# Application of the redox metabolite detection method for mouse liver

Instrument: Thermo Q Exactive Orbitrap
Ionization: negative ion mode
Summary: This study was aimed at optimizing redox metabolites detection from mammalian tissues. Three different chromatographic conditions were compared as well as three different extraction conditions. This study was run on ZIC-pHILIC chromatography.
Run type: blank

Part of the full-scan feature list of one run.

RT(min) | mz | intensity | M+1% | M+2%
16.49 | 292.192 | 1.8e4 | - | -
16.49 | 86.025 | 1.7e4 | - | -
16.49 | 156.952 | 1.6e4 | - | -
16.49 | 173.118 | 1.6e4 | - | -
16.49 | 197.155 | 1.6e4 | - | -
16.49 | 233.191 | 1.4e4 | - | -
16.49 | 142.051 | 1.4e4 | - | -
16.49 | 196.011 | 1.3e4 | - | -
16.49 | 156.955 | 1.3e4 | - | -
16.49 | 212.075 | 1.1e4 | - | -
16.52 | 125.036 | 1.8e4 | - | -
16.52 | 247.912 | 1.3e4 | - | -
16.52 | 77.970 | 1.2e4 | - | -
16.54 | 145.087 | 1.8e4 | - | -
16.54 | 266.929 | 1.5e4 | - | -
16.54 | 282.911 | 1.4e4 | - | -
16.54 | 280.207 | 1.2e4 | - | -
16.54 | 225.186 | 1.2e4 | - | -
16.57 | 213.143 | 1.9e4 | - | -
16.57 | 408.900 | 1.5e4 | - | -
16.57 | 192.103 | 1.3e4 | - | -
16.57 | 382.866 | 1.2e4 | - | -
16.57 | 164.036 | 1.2e4 | - | -
16.57 | 197.097 | 1.1e4 | - | -
16.59 | 248.927 | 1.2e4 | - | -
16.59 | 319.884 | 1.1e4 | - | -
16.62 | 114.020 | 2.3e4 | - | -
16.62 | 166.023 | 1.9e4 | - | -
16.62 | 183.139 | 1.9e4 | - | -
16.62 | 163.077 | 1.6e4 | - | -
16.62 | 83.014 | 1.6e4 | - | -
16.62 | 164.955 | 1.5e4 | - | -
16.62 | 225.150 | 1.2e4 | - | -
16.64 | 126.020 | 2.3e4 | - | -
16.64 | 105.056 | 1.9e4 | - | -
16.64 | 172.917 | 1.9e4 | - | -
16.64 | 108.046 | 1.6e4 | - | -
16.64 | 139.077 | 1.6e4 | - | -
16.64 | 118.942 | 1.5e4 | - | -
16.64 | 163.040 | 1.4e4 | - | -
16.64 | 251.165 | 1.2e4 | - | -
16.67 | 133.066 | 2.0e4 | - | -
16.67 | 137.967 | 1.8e4 | - | -
16.67 | 96.960 | 1.7e4 | - | -
16.67 | 322.862 | 1.5e4 | - | -
16.67 | 276.932 | 1.5e4 | - | -
16.67 | 247.170 | 1.4e4 | - | -
16.67 | 166.051 | 1.4e4 | - | -
16.67 | 236.105 | 1.4e4 | - | -
16.67 | 137.941 | 1.3e4 | - | -
16.67 | 221.118 | 1.3e4 | - | -
16.69 | 112.999 | 1.7e4 | - | -
16.69 | 235.905 | 1.7e4 | - | -
16.69 | 139.015 | 1.5e4 | - | -
16.69 | 74.025 | 1.5e4 | - | -
16.69 | 416.854 | 1.2e4 | - | -
16.72 | 123.009 | 1.5e4 | - | -
16.74 | 145.087 | 2.0e4 | - | -
16.74 | 266.929 | 1.7e4 | - | -
16.74 | 116.072 | 1.6e4 | - | -
16.74 | 182.956 | 1.5e4 | - | -
16.74 | 355.878 | 1.4e4 | - | -
16.74 | 269.212 | 1.4e4 | - | -
16.74 | 228.927 | 1.2e4 | - | -
16.74 | 103.999 | 1.2e4 | - | -
16.77 | 213.150 | 1.5e4 | - | -
16.77 | 331.000 | 1.5e4 | - | -
16.77 | 212.075 | 1.3e4 | - | -
16.77 | 151.051 | 1.3e4 | - | -
16.77 | 123.045 | 1.2e4 | - | -
16.79 | 255.901 | 2.3e4 | - | -
16.79 | 416.842 | 2.0e4 | - | -
16.79 | 94.030 | 1.7e4 | - | -
16.79 | 126.020 | 1.1e4 | - | -
16.82 | 130.087 | 1.9e4 | - | -
16.82 | 172.917 | 1.6e4 | - | -
16.82 | 274.925 | 1.4e4 | - | -
16.82 | 253.144 | 1.3e4 | - | -
16.82 | 363.859 | 1.2e4 | - | -
16.84 | 125.097 | 2.2e4 | - | -
16.87 | 143.035 | 2.3e4 | - | -
16.87 | 154.015 | 2.2e4 | - | -
16.87 | 139.077 | 1.8e4 | - | -
16.87 | 153.056 | 1.4e4 | - | -
16.87 | 236.174 | 1.4e4 | - | -
16.87 | 112.004 | 1.2e4 | - | -
16.89 | 223.134 | 2.1e4 | - | -
16.89 | 159.103 | 1.8e4 | - | -
16.89 | 223.077 | 1.6e4 | - | -
16.89 | 149.061 | 1.5e4 | - | -
16.89 | 310.902 | 1.4e4 | - | -
16.89 | 460.844 | 1.2e4 | - | -
16.89 | 130.051 | 1.1e4 | - | -
16.92 | 96.009 | 2.3e4 | - | -
16.92 | 164.940 | 2.0e4 | - | -
16.92 | 96.985 | 1.9e4 | - | -
16.92 | 221.155 | 1.8e4 | - | -
16.92 | 140.035 | 1.4e4 | - | -
16.92 | 355.879 | 1.2e4 | - | -
16.92 | 126.092 | 1.2e4 | - | -
16.92 | 391.909 | 1.1e4 | - | -
16.94 | 221.182 | 2.3e4 | - | -
16.94 | 208.954 | 2.0e4 | - | -
16.94 | 112.999 | 1.8e4 | - | -
16.94 | 225.150 | 1.8e4 | - | -
16.94 | 150.938 | 1.4e4 | - | -
16.94 | 368.871 | 1.1e4 | - | -
16.94 | 118.942 | 1.1e4 | - | -
16.97 | 190.919 | 2.0e4 | - | -
16.97 | 235.904 | 2.0e4 | - | -
16.97 | 125.061 | 1.9e4 | - | -
16.97 | 86.025 | 1.7e4 | - | -
16.97 | 256.916 | 1.3e4 | - | -
16.97 | 163.077 | 1.2e4 | - | -
16.99 | 163.113 | 2.0e4 | - | -
16.99 | 172.917 | 1.7e4 | - | -
16.99 | 328.888 | 1.6e4 | - | -
16.99 | 239.202 | 1.5e4 | - | -
17.02 | 108.046 | 1.7e4 | - | -
17.02 | 123.045 | 1.5e4 | - | -
17.02 | 192.103 | 1.4e4 | - | -
17.02 | 225.186 | 1.2e4 | - | -
17.02 | 482.825 | 1.2e4 | - | -
17.02 | 240.059 | 1.1e4 | - | -
17.04 | 173.118 | 1.5e4 | - | -
17.04 | 123.056 | 1.4e4 | - | -
17.07 | 97.030 | 1.4e4 | - | -
17.07 | 360.889 | 1.3e4 | - | -
17.07 | 83.050 | 1.2e4 | - | -
17.09 | 169.098 | 1.9e4 | - | -
17.09 | 213.143 | 1.9e4 | - | -
17.09 | 96.960 | 1.9e4 | - | -
17.09 | 125.024 | 1.5e4 | - | -
17.09 | 255.901 | 1.5e4 | - | -
17.09 | 249.171 | 1.5e4 | - | -
17.09 | 126.020 | 1.4e4 | - | -
17.09 | 316.883 | 1.3e4 | - | -
17.09 | 292.192 | 1.2e4 | - | -
17.09 | 179.056 | 1.2e4 | - | -
17.09 | 266.151 | 1.2e4 | - | -
17.12 | 234.933 | 2.3e4 | - | -
17.12 | 130.087 | 2.0e4 | - | -
17.12 | 145.087 | 1.3e4 | - | -
17.12 | 83.014 | 1.3e4 | - | -
17.12 | 118.942 | 1.3e4 | - | -
17.12 | 272.930 | 1.1e4 | - | -
17.14 | 292.892 | 1.8e4 | - | -
17.14 | 233.924 | 1.4e4 | - | -
17.14 | 300.905 | 1.3e4 | - | -
17.14 | 155.947 | 1.3e4 | - | -
17.14 | 330.860 | 1.2e4 | - | -
17.14 | 254.221 | 1.2e4 | - | -
17.17 | 328.888 | 2.3e4 | - | -
17.17 | 137.967 | 2.0e4 | - | -
17.17 | 227.129 | 1.5e4 | - | -
17.17 | 164.955 | 1.3e4 | - | -
17.17 | 272.883 | 1.2e4 | - | -
17.19 | 159.103 | 2.2e4 | - | -
17.19 | 233.191 | 1.9e4 | - | -
17.19 | 162.093 | 1.5e4 | - | -
17.19 | 236.105 | 1.2e4 | - | -
17.22 | 300.917 | 1.3e4 | - | -
17.25 | 278.881 | 1.5e4 | - | -
17.25 | 161.036 | 1.4e4 | - | -
17.25 | 156.952 | 1.1e4 | - | -
17.27 | 310.902 | 1.7e4 | - | -
17.27 | 355.878 | 1.4e4 | - | -
17.27 | 372.067 | 1.2e4 | - | -
17.30 | 165.997 | 2.1e4 | - | -
17.30 | 170.997 | 1.7e4 | - | -
17.30 | 163.040 | 1.4e4 | - | -
17.30 | 460.843 | 1.3e4 | - | -
17.32 | 288.895 | 2.0e4 | - | -
17.32 | 201.113 | 1.8e4 | - | -
17.32 | 179.056 | 1.7e4 | - | -
17.32 | 123.009 | 1.4e4 | - | -
17.32 | 348.861 | 1.4e4 | - | -
17.32 | 223.077 | 1.3e4 | - | -
17.32 | 126.020 | 1.2e4 | - | -
17.32 | 201.077 | 1.1e4 | - | -
17.35 | 94.030 | 1.6e4 | - | -
17.35 | 267.233 | 1.6e4 | - | -
17.35 | 224.028 | 1.2e4 | - | -
17.35 | 239.129 | 1.1e4 | - | -
17.37 | 141.056 | 2.3e4 | - | -
17.37 | 116.035 | 2.0e4 | - | -
17.37 | 145.087 | 1.7e4 | - | -
17.37 | 207.139 | 1.6e4 | - | -
17.37 | 125.024 | 1.5e4 | - | -
17.37 | 305.213 | 1.2e4 | - | -
17.37 | 119.050 | 1.2e4 | - | -
17.37 | 291.160 | 1.1e4 | - | -
17.37 | 197.097 | 1.1e4 | - | -
17.40 | 169.098 | 2.0e4 | - | -
17.40 | 96.985 | 1.6e4 | - | -
17.40 | 249.171 | 1.4e4 | - | -
17.40 | 236.174 | 1.3e4 | - | -
17.40 | 221.155 | 1.3e4 | - | -
17.40 | 256.916 | 1.1e4 | - | -
17.40 | 253.145 | 1.1e4 | - | -
17.42 | 306.897 | 2.2e4 | - | -
17.42 | 242.221 | 1.5e4 | - | -
17.45 | 167.038 | 2.0e4 | - | -
17.45 | 280.207 | 1.5e4 | - | -
17.45 | 149.061 | 1.4e4 | - | -
17.45 | 221.118 | 1.4e4 | - | -
17.45 | 299.888 | 1.3e4 | - | -
17.45 | 352.871 | 1.1e4 | - | -
17.47 | 126.020 | 1.9e4 | - | -
17.47 | 159.103 | 1.6e4 | - | -
17.47 | 436.828 | 1.6e4 | - | -
17.47 | 139.077 | 1.6e4 | - | -
17.47 | 236.105 | 1.3e4 | - | -
17.50 | 130.087 | 1.9e4 | - | -
17.50 | 190.919 | 1.9e4 | - | -
17.50 | 199.134 | 1.6e4 | - | -
17.50 | 197.155 | 1.5e4 | - | -
17.50 | 193.108 | 1.3e4 | - | -
17.50 | 239.202 | 1.2e4 | - | -
17.50 | 410.824 | 1.1e4 | - | -
17.52 | 254.221 | 1.6e4 | - | -
17.52 | 130.095 | 1.4e4 | - | -
17.55 | 164.940 | 1.5e4 | - | -
17.57 | 123.056 | 2.0e4 | - | -
17.57 | 416.842 | 1.8e4 | - | -
17.57 | 113.036 | 1.7e4 | - | -
17.60 | 211.134 | 2.0e4 | - | -
17.60 | 90.028 | 1.4e4 | - | -
17.62 | 370.894 | 1.2e4 | - | -
17.62 | 344.853 | 1.9e4 | - | -
17.62 | 162.093 | 1.8e4 | - | -
17.62 | 149.061 | 1.7e4 | - | -
17.62 | 382.866 | 1.6e4 | - | -
17.62 | 460.843 | 1.3e4 | - | -
17.65 | 116.072 | 1.7e4 | - | -
17.65 | 96.985 | 1.7e4 | - | -
17.65 | 150.938 | 1.6e4 | - | -
17.65 | 160.062 | 1.6e4 | - | -
17.65 | 236.105 | 1.2e4 | - | -
17.67 | 115.004 | 2.4e4 | - | -
17.67 | 407.903 | 2.2e4 | - | -
17.67 | 97.030 | 2.1e4 | - | -
17.67 | 125.024 | 1.8e4 | - | -
17.67 | 74.025 | 1.6e4 | - | -
17.67 | 255.901 | 1.5e4 | - | -
17.67 | 313.078 | 1.4e4 | - | -
17.67 | 410.886 | 1.2e4 | - | -
17.67 | 155.947 | 1.2e4 | - | -
17.67 | 352.895 | 1.2e4 | - | -
17.70 | 372.067 | 1.5e4 | - | -
17.70 | 173.118 | 1.5e4 | - | -
17.70 | 234.886 | 1.4e4 | - | -
17.70 | 166.051 | 1.1e4 | - | -
17.70 | 197.082 | 1.1e4 | - | -
17.72 | 143.035 | 1.9e4 | - | -
17.72 | 388.855 | 1.8e4 | - | -
17.72 | 238.128 | 1.5e4 | - | -
17.72 | 368.881 | 1.3e4 | - | -
17.72 | 183.139 | 1.3e4 | - | -
17.75 | 168.013 | 1.9e4 | - | -
17.75 | 108.046 | 1.7e4 | - | -
17.75 | 168.949 | 1.4e4 | - | -
17.75 | 114.952 | 1.2e4 | - | -
17.75 | 120.046 | 1.1e4 | - | -
17.77 | 299.044 | 2.1e4 | - | -
17.77 | 382.866 | 2.0e4 | - | -
17.77 | 125.061 | 1.9e4 | - | -
17.77 | 94.030 | 1.6e4 | - | -
17.77 | 158.976 | 1.5e4 | - | -
17.77 | 355.878 | 1.5e4 | - | -
17.77 | 212.075 | 1.5e4 | - | -
17.77 | 140.035 | 1.5e4 | - | -
17.77 | 221.155 | 1.3e4 | - | -
17.77 | 172.917 | 1.3e4 | - | -
17.80 | 123.009 | 1.4e4 | - | -
17.80 | 164.939 | 1.3e4 | - | -
17.82 | 213.143 | 1.9e4 | - | -
17.82 | 251.165 | 1.5e4 | - | -
17.82 | 227.129 | 1.5e4 | - | -
17.82 | 434.843 | 1.2e4 | - | -
17.82 | 213.113 | 1.2e4 | - | -
17.85 | 130.051 | 1.8e4 | - | -
17.85 | 159.103 | 1.7e4 | - | -
17.85 | 236.174 | 1.5e4 | - | -
17.85 | 134.961 | 1.5e4 | - | -
17.85 | 392.835 | 1.4e4 | - | -
17.85 | 212.950 | 1.3e4 | - | -
17.85 | 464.991 | 1.2e4 | - | -
17.85 | 292.192 | 1.2e4 | - | -
17.85 | 139.015 | 1.1e4 | - | -
17.87 | 96.960 | 1.7e4 | - | -
17.87 | 123.045 | 1.7e4 | - | -
17.87 | 269.212 | 1.5e4 | - | -
17.87 | 291.160 | 1.4e4 | - | -
17.87 | 126.092 | 1.3e4 | - | -
17.87 | 236.105 | 1.3e4 | - | -
17.87 | 315.058 | 1.3e4 | - | -
17.90 | 137.967 | 2.1e4 | - | -
17.92 | 296.883 | 2.1e4 | - | -
17.92 | 119.050 | 1.5e4 | - | -
17.92 | 265.164 | 1.5e4 | - | -
17.92 | 109.029 | 1.5e4 | - | -
17.92 | 355.878 | 1.4e4 | - | -
17.95 | 211.134 | 1.8e4 | - | -
17.95 | 165.997 | 1.5e4 | - | -
17.95 | 141.056 | 1.5e4 | - | -
17.95 | 346.878 | 1.5e4 | - | -
17.95 | 213.150 | 1.5e4 | - | -
17.95 | 139.077 | 1.4e4 | - | -
17.95 | 225.150 | 1.3e4 | - | -
17.95 | 221.155 | 1.3e4 | - | -
17.95 | 276.932 | 1.2e4 | - | -
17.95 | 238.128 | 1.1e4 | - | -
17.97 | 157.051 | 2.0e4 | - | -
17.97 | 436.827 | 1.5e4 | - | -
17.97 | 113.036 | 1.4e4 | - | -
17.97 | 163.040 | 1.3e4 | - | -
17.97 | 158.976 | 1.2e4 | - | -
17.97 | 316.884 | 1.2e4 | - | -
17.97 | 431.031 | 1.2e4 | - | -
18.00 | 236.174 | 1.7e4 | - | -
18.00 | 310.886 | 1.1e4 | - | -
18.00 | 212.075 | 1.1e4 | - | -
18.02 | 280.207 | 1.5e4 | - | -
18.02 | 482.825 | 1.2e4 | - | -
18.05 | 201.077 | 1.5e4 | - | -
18.05 | 292.916 | 1.4e4 | - | -
18.05 | 192.103 | 1.3e4 | - | -
18.05 | 299.888 | 1.3e4 | - | -
18.05 | 377.861 | 1.2e4 | - | -
18.05 | 123.020 | 1.2e4 | - | -
18.07 | 194.940 | 2.3e4 | - | -
18.07 | 112.999 | 2.0e4 | - | -
18.07 | 133.066 | 1.9e4 | - | -
18.07 | 309.174 | 1.6e4 | - | -
18.07 | 138.942 | 1.5e4 | - | -
18.07 | 130.096 | 1.4e4 | - | -
18.07 | 179.056 | 1.3e4 | - | -
18.10 | 255.901 | 1.5e4 | - | -
18.10 | 166.051 | 1.2e4 | - | -
18.13 | 249.171 | 1.7e4 | - | -
18.13 | 163.113 | 1.7e4 | - | -
18.13 | 276.932 | 1.7e4 | - | -
18.13 | 125.097 | 1.6e4 | - | -
18.13 | 242.221 | 1.4e4 | - | -
18.13 | 120.046 | 1.3e4 | - | -
18.13 | 108.022 | 1.2e4 | - | -
18.13 | 408.900 | 1.2e4 | - | -
18.13 | 97.041 | 1.2e4 | - | -
18.13 | 319.885 | 1.1e4 | - | -
18.13 | 238.128 | 1.1e4 | - | -
18.15 | 255.919 | 2.3e4 | - | -
18.15 | 234.158 | 1.8e4 | - | -
18.15 | 86.025 | 1.7e4 | - | -
18.15 | 221.155 | 1.3e4 | - | -
18.15 | 173.118 | 1.3e4 | - | -
18.15 | 137.967 | 1.3e4 | - | -
18.15 | 116.072 | 1.3e4 | - | -
18.15 | 152.984 | 1.2e4 | - | -
18.15 | 83.014 | 1.2e4 | - | -
18.15 | 234.886 | 1.2e4 | - | -
18.18 | 125.061 | 1.8e4 | - | -
18.18 | 108.046 | 1.7e4 | - | -
18.18 | 212.075 | 1.5e4 | - | -
18.18 | 190.919 | 1.5e4 | - | -
18.18 | 416.854 | 1.4e4 | - | -
18.18 | 188.955 | 1.3e4 | - | -
18.18 | 119.050 | 1.2e4 | - | -
18.18 | 157.909 | 1.2e4 | - | -
18.20 | 182.010 | 2.3e4 | - | -
18.20 | 170.082 | 1.9e4 | - | -
18.20 | 145.087 | 1.7e4 | - | -
18.20 | 278.881 | 1.3e4 | - | -
18.20 | 109.029 | 1.2e4 | - | -
18.20 | 192.103 | 1.1e4 | - | -
18.20 | 309.174 | 1.1e4 | - | -
18.23 | 116.035 | 2.0e4 | - | -
18.23 | 125.024 | 1.7e4 | - | -
18.23 | 123.902 | 1.6e4 | - | -
18.23 | 94.030 | 1.5e4 | - | -
18.23 | 167.037 | 1.4e4 | - | -
18.23 | 197.155 | 1.4e4 | - | -
18.23 | 392.835 | 1.4e4 | - | -
18.23 | 227.129 | 1.3e4 | - | -
18.25 | 199.134 | 2.0e4 | - | -
18.25 | 315.886 | 1.8e4 | - | -
18.25 | 162.093 | 1.7e4 | - | -
18.25 | 234.933 | 1.6e4 | - | -
18.25 | 256.916 | 1.6e4 | - | -
18.25 | 235.904 | 1.5e4 | - | -
18.25 | 236.105 | 1.2e4 | - | -
18.28 | 292.892 | 1.7e4 | - | -
18.28 | 207.139 | 1.6e4 | - | -
18.28 | 416.842 | 1.5e4 | - | -
18.28 | 221.119 | 1.4e4 | - | -
18.28 | 165.997 | 1.3e4 | - | -
18.28 | 221.155 | 1.2e4 | - | -
18.28 | 83.014 | 1.2e4 | - | -
18.30 | 154.972 | 2.2e4 | - | -
18.30 | 188.955 | 1.8e4 | - | -
